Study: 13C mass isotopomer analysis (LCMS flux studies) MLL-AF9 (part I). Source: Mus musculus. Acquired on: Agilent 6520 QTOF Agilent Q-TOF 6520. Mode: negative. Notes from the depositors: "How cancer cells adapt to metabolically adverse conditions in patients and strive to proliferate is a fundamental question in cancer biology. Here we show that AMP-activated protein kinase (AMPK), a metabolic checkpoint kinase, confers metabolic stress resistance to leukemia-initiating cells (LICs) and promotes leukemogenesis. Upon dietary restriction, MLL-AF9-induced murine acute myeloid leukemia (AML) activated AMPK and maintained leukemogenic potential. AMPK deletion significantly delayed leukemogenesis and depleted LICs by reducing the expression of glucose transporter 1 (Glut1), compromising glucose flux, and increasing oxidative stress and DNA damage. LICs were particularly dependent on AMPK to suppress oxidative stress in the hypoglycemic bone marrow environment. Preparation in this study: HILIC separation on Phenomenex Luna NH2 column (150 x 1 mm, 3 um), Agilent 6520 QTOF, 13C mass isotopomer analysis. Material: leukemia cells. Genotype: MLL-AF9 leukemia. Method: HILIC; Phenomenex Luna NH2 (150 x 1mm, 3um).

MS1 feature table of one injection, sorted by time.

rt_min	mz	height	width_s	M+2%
27.97	719.174	4.5e3	39	-
27.97	726.446	3.6e3	51	-
27.97	870.494	1.5e3	27	-
27.97	256.235	1.3e3	16	-
27.97	778.540	1.3e3	17	-
27.97	777.514	1.3e3	7	-
27.99	751.458	4.7e3	47	33
27.99	339.199	2.4e3	77	-
27.99	525.101	2.0e3	15	-
27.99	501.258	1.5e3	7	-
28.00	542.165	2.0e3	19	-
28.00	471.259	1.9e3	46	-
28.02	749.481	2.2e3	11	-
28.02	727.445	1.5e3	26	-
28.02	312.169	1.2e3	45	-
28.04	791.180	2.3e3	11	-
28.04	529.078	2.0e3	27	-
28.04	789.080	2.0e3	27	-
28.04	886.546	1.3e3	35	-
28.04	371.242	1.2e3	15	-
28.05	728.115	5.3e3	26	-
28.05	741.169	4.7e3	22	75
28.05	868.495	2.3e3	33	-
28.05	945.514	2.0e3	44	-
28.05	463.283	1.6e3	16	-
28.07	848.554	5.3e3	32	-
28.07	724.497	2.9e3	23	-
28.07	720.175	2.6e3	33	-
28.07	697.447	1.7e3	7	-
28.07	792.168	1.3e3	41	-
28.07	465.278	1.3e3	13	-
28.09	833.119	5.4e3	29	-
28.09	885.546	2.3e3	51	-
28.09	884.460	1.5e3	32	-
28.09	797.153	1.2e3	26	-
28.10	737.177	5.6e3	36	-
28.10	541.162	4.9e3	21	-
28.10	545.126	2.4e3	29	-
28.10	555.188	1.4e3	10	-
28.10	869.501	1.2e3	16	-
